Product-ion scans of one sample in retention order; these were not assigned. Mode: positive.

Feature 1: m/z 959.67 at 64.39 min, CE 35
535.23 49
605.54 76
677.47 29
682.31 100
729.47 36
737.63 55
786.09 24
843.25 62
918.97 38
941.29 19

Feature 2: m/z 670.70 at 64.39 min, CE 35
396.00 33
567.47 39
580.63 46
591.32 35
618.75 42
634.39 74
641.31 100
652.01 97
652.80 52
653.43 81

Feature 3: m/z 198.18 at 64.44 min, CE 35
68.89 48
80.89 52
82.87 100
92.87 57
94.95 43
96.94 92
106.89 66
110.99 40
121.03 48
152.04 39

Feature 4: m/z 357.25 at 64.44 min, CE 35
245.08 4
315.80 3
321.19 9
339.22 100

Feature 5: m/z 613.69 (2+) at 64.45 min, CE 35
214.95 29
409.33 30
440.54 41
532.47 30
549.68 32
554.38 53
568.22 34
596.06 100
596.80 42
605.47 46

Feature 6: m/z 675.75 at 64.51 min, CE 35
263.16 38
307.54 67
316.35 100
387.41 38
508.42 38
527.55 45
639.18 59
656.95 43
657.57 75
660.25 53

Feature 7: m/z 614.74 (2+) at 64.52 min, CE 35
316.43 97
411.22 82
427.34 89
556.37 61
560.64 54
569.51 55
596.36 87
597.32 93
606.00 72
942.61 100

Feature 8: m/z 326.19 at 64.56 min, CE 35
155.98 4
198.03 5
253.28 12
254.12 100
268.16 5
269.26 16
270.23 5
308.18 100

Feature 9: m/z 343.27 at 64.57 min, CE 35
307.27 5
325.24 100

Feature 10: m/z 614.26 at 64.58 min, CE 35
316.34 41
364.42 44
441.46 35
455.39 50
541.57 76
569.65 100
575.93 65
579.05 43
595.52 78
596.57 88

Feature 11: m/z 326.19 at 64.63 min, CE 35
155.88 3
198.11 6
253.31 9
254.12 100
269.17 14
270.24 4
308.18 95

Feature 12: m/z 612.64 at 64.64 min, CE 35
185.06 27
316.33 60
335.25 20
368.53 34
415.32 28
479.45 19
510.41 26
547.47 22
553.13 43
594.31 100

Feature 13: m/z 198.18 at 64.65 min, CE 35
68.90 55
80.88 55
82.86 92
92.91 49
94.87 62
96.96 100
99.89 47
107.00 52
120.97 47
128.05 41

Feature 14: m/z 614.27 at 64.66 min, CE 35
521.26 65
545.67 50
546.86 32
553.72 28
577.79 28
580.94 32
582.90 100
595.40 21
596.22 29
602.87 25

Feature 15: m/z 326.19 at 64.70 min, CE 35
155.96 3
198.09 5
253.18 8
254.12 100
268.12 3
269.18 12
308.16 97

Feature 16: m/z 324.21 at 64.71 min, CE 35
212.09 3
268.13 100

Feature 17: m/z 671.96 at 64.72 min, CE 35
313.35 35
473.13 58
483.07 43
555.19 47
599.75 60
625.14 48
635.59 100
637.20 89
653.68 34
655.02 54

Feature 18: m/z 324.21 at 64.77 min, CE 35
212.02 3
268.12 100

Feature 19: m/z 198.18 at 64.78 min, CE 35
68.96 47
80.92 52
82.91 100
92.96 49
94.95 42
96.82 100
106.97 69
111.00 38
121.02 63
180.03 38

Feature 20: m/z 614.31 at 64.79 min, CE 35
179.24 26
225.07 21
283.06 23
310.05 22
537.93 30
565.49 28
569.51 19
585.62 23
596.29 100
597.23 54

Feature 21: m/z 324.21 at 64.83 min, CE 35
212.09 3
268.12 100

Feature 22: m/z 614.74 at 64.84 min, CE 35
220.99 20
323.10 22
352.17 17
370.17 21
407.32 21
523.69 28
568.93 23
578.31 17
581.55 28
596.56 100

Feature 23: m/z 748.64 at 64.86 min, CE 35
287.16 26
596.85 23
609.58 32
676.10 63
712.26 79
717.82 43
719.30 23
720.77 33
730.23 100
748.92 57

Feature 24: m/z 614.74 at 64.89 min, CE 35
366.28 32
402.07 40
425.11 46
426.27 35
481.18 49
551.41 48
556.33 100
571.54 35
596.05 72
597.26 75

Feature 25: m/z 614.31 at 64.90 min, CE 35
354.97 60
428.26 74
432.41 64
469.86 64
480.50 81
488.23 100
509.16 62
517.47 70
596.91 88
606.05 62

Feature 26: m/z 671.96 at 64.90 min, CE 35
285.62 100
323.18 34
351.18 37
360.47 34
443.09 65
525.41 38
626.00 42
653.00 76
654.02 75
655.33 79

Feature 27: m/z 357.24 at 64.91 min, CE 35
282.99 4
321.18 9
339.29 100

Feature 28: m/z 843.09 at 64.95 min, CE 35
384.15 32
569.34 44
685.36 69
713.39 51
742.21 63
800.39 100
806.43 63
809.33 30
825.28 43
830.68 49

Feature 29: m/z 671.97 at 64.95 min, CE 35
295.32 66
311.32 70
473.71 58
483.23 90
523.34 60
546.20 67
611.34 100
633.65 92
653.12 56
654.65 87

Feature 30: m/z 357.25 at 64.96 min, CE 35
263.14 3
282.98 3
321.27 8
339.31 100

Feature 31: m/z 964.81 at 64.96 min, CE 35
891.76 18
903.47 19
923.51 100
928.61 20
936.95 30

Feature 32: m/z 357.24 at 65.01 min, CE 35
209.12 3
245.11 3
283.12 3
315.66 4
321.27 12
339.32 100

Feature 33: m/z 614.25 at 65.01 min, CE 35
193.12 14
352.38 8
432.12 9
491.24 8
572.98 13
578.34 14
594.40 12
596.05 100
597.21 13
605.40 13

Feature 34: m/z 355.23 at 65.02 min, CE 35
261.31 4
267.07 5
309.21 5
313.89 30
319.23 5
327.13 5
337.30 100

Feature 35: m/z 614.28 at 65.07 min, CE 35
307.38 51
405.29 64
433.42 39
449.37 31
477.53 34
507.41 32
525.48 89
585.39 36
595.82 100
596.46 73

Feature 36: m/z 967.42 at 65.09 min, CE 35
465.60 24
687.29 42
711.46 76
735.47 18
841.47 26
893.22 17
905.70 17
912.08 24
946.52 100
949.61 85

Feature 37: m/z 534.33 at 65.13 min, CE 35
205.12 43
217.10 20
223.08 13
240.97 14
258.98 64
276.82 39
287.12 24
295.02 100
330.15 19
385.26 18

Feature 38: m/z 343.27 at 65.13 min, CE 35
307.20 3
325.24 100

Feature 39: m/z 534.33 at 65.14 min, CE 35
206.19 19
259.86 12
287.05 100
288.33 10
294.57 13
295.18 21
295.88 22
477.31 11
516.76 10
517.43 16

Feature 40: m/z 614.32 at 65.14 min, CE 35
309.30 54
362.15 46
368.59 77
500.03 48
541.58 70
579.97 64
584.22 70
595.77 76
597.15 100
604.77 66

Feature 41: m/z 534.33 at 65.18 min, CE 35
162.88 9
205.24 36
216.89 15
222.02 11
241.01 21
259.02 53
276.99 27
294.99 100
329.99 27
385.18 13

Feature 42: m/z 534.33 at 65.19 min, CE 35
206.17 27
240.99 31
258.98 57
259.95 29
287.11 100
295.03 79
296.03 40
330.15 23
386.09 25
517.38 24

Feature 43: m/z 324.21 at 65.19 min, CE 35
268.14 100

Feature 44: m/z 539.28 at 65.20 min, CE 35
333.11 100
335.14 25

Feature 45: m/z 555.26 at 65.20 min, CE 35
309.33 6
333.19 32
335.14 5
349.10 100
435.03 11
469.37 16
494.66 7
495.37 11
534.21 5
537.09 29

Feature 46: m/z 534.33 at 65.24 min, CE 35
199.03 10
205.09 49
216.96 16
223.04 13
240.89 19
258.91 59
276.72 26
294.97 100
330.12 24
385.18 13

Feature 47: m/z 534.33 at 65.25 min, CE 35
205.04 32
206.10 32
258.85 45
260.00 30
278.07 16
287.04 40
294.80 100
295.95 59
330.05 29
386.15 21

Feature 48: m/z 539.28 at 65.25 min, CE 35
333.12 100
335.13 21

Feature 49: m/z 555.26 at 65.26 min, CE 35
209.06 6
290.96 6
307.05 6
333.18 37
335.19 10
349.05 100
351.18 6
435.09 10
536.38 11
537.31 15

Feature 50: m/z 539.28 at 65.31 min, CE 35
333.08 100
335.11 21

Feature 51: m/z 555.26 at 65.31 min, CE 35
290.99 13
316.90 5
333.16 41
335.23 12
349.09 100
351.08 10
423.33 6
435.32 25
481.12 5
537.33 9

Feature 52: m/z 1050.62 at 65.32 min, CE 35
727.12 100

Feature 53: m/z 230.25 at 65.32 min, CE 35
212.16 100

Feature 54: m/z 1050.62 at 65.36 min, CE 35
622.35 100

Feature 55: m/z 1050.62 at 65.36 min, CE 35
715.33 86
839.10 100
1024.91 45

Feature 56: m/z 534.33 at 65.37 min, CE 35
205.12 16
242.03 19
258.74 14
278.16 15
295.24 30
296.08 30
297.13 39
331.13 24
332.11 100
434.13 81

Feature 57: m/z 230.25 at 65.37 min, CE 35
212.17 100

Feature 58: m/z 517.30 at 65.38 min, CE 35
323.44 29
333.05 100
335.15 26
396.97 36
400.97 31
459.37 28
462.53 29
487.34 68
498.97 61
500.69 44

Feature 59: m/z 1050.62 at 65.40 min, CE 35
390.69 71
568.12 79
810.57 100

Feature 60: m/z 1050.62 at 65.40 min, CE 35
607.19 100
641.52 19
792.94 23
1033.90 42
1050.79 54

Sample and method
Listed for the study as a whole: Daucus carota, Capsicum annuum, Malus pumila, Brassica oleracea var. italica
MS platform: LTQ-FT (Thermo Fisher Scientific)
Run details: organism: Fragaria x ananassa; tissue: fruit; isolate: KDRI2022_SE62_KP015
Project: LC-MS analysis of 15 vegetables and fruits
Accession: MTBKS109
